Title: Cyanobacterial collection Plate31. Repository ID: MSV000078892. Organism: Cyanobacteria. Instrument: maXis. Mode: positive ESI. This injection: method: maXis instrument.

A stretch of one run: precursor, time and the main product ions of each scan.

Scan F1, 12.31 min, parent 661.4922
[121.153:139; 182.152:196; 197.191:126; 220.194:187; 263.272:441; 264.280:159; 315.363:154; 318.372:321; 334.373:999; 334.814:124; 335.382:174; 336.390:239; 350.376:335; 351.381:130; 364.383:159; 375.393:148; 414.457:126; 431.459:152; 445.530:150; 546.670:137; 590.721:461; 591.724:167; 657.823:213; 658.713:172; 658.772:291; 658.813:406; 659.769:702; 659.844:274]

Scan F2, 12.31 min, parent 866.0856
[227.046:322; 229.742:232; 307.279:224; 317.336:244; 336.391:496; 363.076:535; 533.473:378; 545.604:244; 560.109:220; 588.467:279; 589.462:326; 592.507:413; 593.520:999; 668.888:220; 687.728:252; 708.322:236; 725.543:228; 776.587:260; 786.677:236; 799.943:268; 812.871:374; 823.364:244; 828.662:224; 848.931:421; 849.181:677; 849.421:570; 862.013:263; 863.996:362]

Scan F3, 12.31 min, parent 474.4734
[124.118:591; 148.982:539; 150.090:657; 159.030:723; 172.190:670; 182.146:473; 190.166:500; 227.055:552; 280.100:697; 317.027:500; 336.389:513; 337.389:591; 375.435:552; 433.527:999; 434.534:447; 471.527:526; 472.243:697; 472.282:644; 472.321:513; 472.567:539; 472.677:723]

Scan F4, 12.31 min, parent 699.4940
[139.163:200; 159.032:390; 182.152:186; 212.102:183; 227.048:999; 243.250:200; 263.272:236; 318.376:376; 348.399:297; 363.088:265; 431.094:437; 459.546:183; 499.104:247; 529.621:193; 538.916:186; 541.080:233; 567.134:233; 611.760:215; 613.695:365; 614.710:304; 671.712:186; 683.730:222; 684.141:204; 684.328:247; 695.824:215; 696.792:387; 697.807:505; 699.492:186]

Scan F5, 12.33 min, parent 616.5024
[122.086:92; 151.097:134; 182.106:96; 192.127:90; 252.214:92; 263.194:138; 279.201:136; 280.184:94; 289.187:109; 306.278:133; 315.102:136; 318.278:208; 333.112:142; 334.285:92; 336.293:197; 339.239:107; 411.170:103; 478.484:94; 501.454:153; 521.352:107; 547.511:114; 555.264:94; 556.523:125; 584.427:99; 598.572:96; 612.608:138; 613.624:999; 614.609:381]

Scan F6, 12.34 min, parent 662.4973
[161.095:97; 182.102:105; 233.185:249; 243.100:95; 249.219:97; 263.199:364; 264.202:163; 296.299:999; 297.303:185; 318.287:90; 332.307:117; 334.285:615; 335.284:225; 336.242:91; 336.293:257; 350.280:408; 351.286:117; 371.314:117; 404.403:105; 419.375:98; 451.690:120; 599.998:97; 608.472:98; 643.153:93; 658.638:97; 659.607:525; 660.607:898; 660.742:100]

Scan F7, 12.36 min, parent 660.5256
[182.058:437; 226.922:290; 233.124:648; 263.129:351; 296.226:256; 318.206:252; 332.227:222; 333.194:239; 334.196:818; 335.198:324; 336.207:355; 350.190:201; 364.208:338; 364.248:235; 410.212:191; 461.270:235; 560.356:317; 568.356:191; 584.389:211; 590.411:416; 591.402:256; 626.302:201; 656.510:188; 656.887:198; 657.458:999; 658.320:205; 658.452:873; 660.526:188]

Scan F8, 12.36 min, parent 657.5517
[112.969:290; 122.083:301; 158.941:381; 177.104:322; 226.054:290; 233.126:714; 263.130:397; 264.134:392; 266.150:317; 270.849:295; 302.124:349; 334.196:757; 336.222:478; 343.099:295; 350.184:413; 364.205:295; 367.195:312; 428.996:338; 459.311:290; 464.301:333; 534.903:301; 556.404:510; 568.347:489; 590.408:473; 612.380:317; 654.479:306; 655.425:999; 655.526:473]

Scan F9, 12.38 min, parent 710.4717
[174.054:82; 191.135:81; 240.056:85; 259.735:76; 295.126:78; 302.143:82; 305.143:108; 308.200:89; 336.165:125; 338.145:154; 390.199:141; 394.204:140; 401.920:89; 431.083:88; 447.692:84; 467.206:84; 488.207:78; 489.243:999; 490.255:294; 492.252:87; 495.124:79; 534.711:88; 633.689:97; 646.334:99; 683.883:79; 703.277:88; 708.272:95; 708.342:92]

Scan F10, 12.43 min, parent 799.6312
[178.921:98; 226.957:133; 318.240:159; 326.176:103; 336.254:232; 362.930:136; 486.365:188; 606.393:115; 701.543:108; 724.760:105; 735.478:101; 736.007:101; 747.019:108; 750.283:111; 761.775:103; 783.229:100; 783.542:169; 786.547:408; 786.792:703; 787.051:360; 787.280:310; 787.814:108; 796.624:100; 797.555:241; 797.618:188; 797.796:310; 798.056:382; 799.635:999]

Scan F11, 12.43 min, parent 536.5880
[88.080:92; 140.147:88; 143.079:67; 196.119:71; 226.976:95; 260.076:157; 261.086:73; 282.282:80; 284.301:99; 294.331:110; 304.274:93; 305.240:93; 318.222:73; 318.255:118; 319.245:73; 326.362:82; 336.938:69; 446.373:80; 448.364:97; 449.144:73; 497.378:80; 519.419:71; 531.826:77; 533.364:136; 533.976:86; 534.421:194; 534.482:123; 536.586:999]

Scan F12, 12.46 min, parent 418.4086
[222.233:762; 226.951:745; 255.884:762; 285.020:644; 296.281:999; 319.270:627; 341.122:762; 351.168:661; 353.188:796; 359.194:779; 404.319:762; 416.221:711; 416.455:762]

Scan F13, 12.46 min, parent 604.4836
[107.977:470; 135.062:427; 178.054:393; 279.270:376; 296.279:393; 318.267:768; 334.281:401; 335.258:452; 346.295:794; 348.257:384; 350.236:418; 350.265:478; 365.373:401; 395.285:410; 404.347:418; 412.306:401; 437.947:478; 502.461:444; 520.610:444; 528.549:376; 569.317:384; 587.546:751; 589.584:393; 601.476:598; 601.559:546; 601.615:470; 602.527:999; 602.573:768]

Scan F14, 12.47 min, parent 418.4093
[159.026:882; 226.945:901; 279.782:784; 318.233:999; 319.261:882; 322.402:979; 336.244:882; 337.121:842; 349.187:705; 350.240:784; 351.228:999; 359.772:686; 410.984:901; 412.268:823; 415.268:764]

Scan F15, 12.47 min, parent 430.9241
[107.964:53; 158.960:316; 222.155:55; 226.949:999; 227.950:116; 258.291:70; 266.125:67; 332.257:55; 339.867:78; 346.266:62; 362.934:56; 428.173:58; 428.289:67; 428.380:71; 429.169:49; 429.269:47; 429.353:56; 429.390:68]

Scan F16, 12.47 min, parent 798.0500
[49.026:417; 136.113:676; 215.154:417; 233.170:410; 257.188:403; 263.159:403; 270.971:403; 309.281:496; 318.199:460; 330.221:395; 350.292:381; 430.269:374; 498.900:568; 561.367:388; 577.877:381; 623.411:496; 726.809:381; 744.324:388; 746.536:525; 750.288:431; 761.271:388; 784.059:403; 786.530:862; 786.770:697; 787.039:999; 794.308:481; 794.546:819; 795.617:625]

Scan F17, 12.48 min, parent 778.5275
[158.962:123; 163.109:114; 199.131:125; 296.265:132; 336.243:123; 402.243:108; 466.533:250; 654.646:132; 663.427:109; 663.839:130; 665.445:114; 695.440:120; 761.263:203; 761.516:251; 761.761:193; 762.003:116; 762.504:125; 775.457:116; 775.517:335; 775.769:937; 775.885:108; 776.017:945; 776.265:999; 776.338:158; 776.527:454; 776.765:272; 776.817:120; 777.022:109]

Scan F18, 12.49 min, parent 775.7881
[118.123:379; 466.525:487; 494.557:270; 575.888:224; 612.386:245; 679.437:249; 680.445:245; 723.471:228; 739.473:224; 742.498:224; 750.485:224; 752.635:259; 756.424:231; 761.004:351; 761.256:999; 761.519:512; 761.739:301; 762.021:379; 763.430:235; 771.671:273; 772.013:480; 772.264:634; 772.404:263; 772.516:683; 772.645:270; 773.010:382; 773.557:259; 773.633:249]

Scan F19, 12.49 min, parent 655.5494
[118.124:254; 160.074:327; 182.077:366; 223.165:327; 309.275:284; 330.236:826; 330.397:271; 332.248:577; 358.262:345; 360.247:383; 360.285:491; 361.285:258; 376.224:263; 446.278:237; 512.378:237; 513.675:250; 556.460:276; 580.389:228; 582.441:999; 583.443:848; 584.447:310; 585.437:297; 589.480:439; 590.458:551; 629.421:288; 652.044:228; 653.448:319; 653.502:375]

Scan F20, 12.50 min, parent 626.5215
[154.085:136; 177.949:173; 182.075:221; 182.163:153; 192.104:133; 216.920:145; 226.952:159; 227.247:136; 263.155:176; 278.254:162; 296.257:273; 317.807:142; 318.238:173; 340.361:201; 346.313:148; 387.271:139; 431.279:156; 442.297:142; 454.306:150; 519.338:145; 556.831:148; 570.474:145; 579.531:142; 583.464:236; 594.505:187; 608.536:145; 623.476:196; 624.489:999]

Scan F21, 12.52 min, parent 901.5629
[158.970:90; 226.956:177; 336.258:163; 362.933:104; 460.235:107; 461.233:104; 492.257:102; 505.230:118; 519.256:288; 520.256:351; 521.253:261; 533.261:121; 534.273:106; 548.283:108; 549.299:130; 590.489:248; 591.267:183; 592.279:261; 592.508:85; 593.285:479; 594.291:143; 595.306:119; 627.290:107; 634.896:84; 786.499:92; 897.696:89; 899.628:121; 901.567:999]
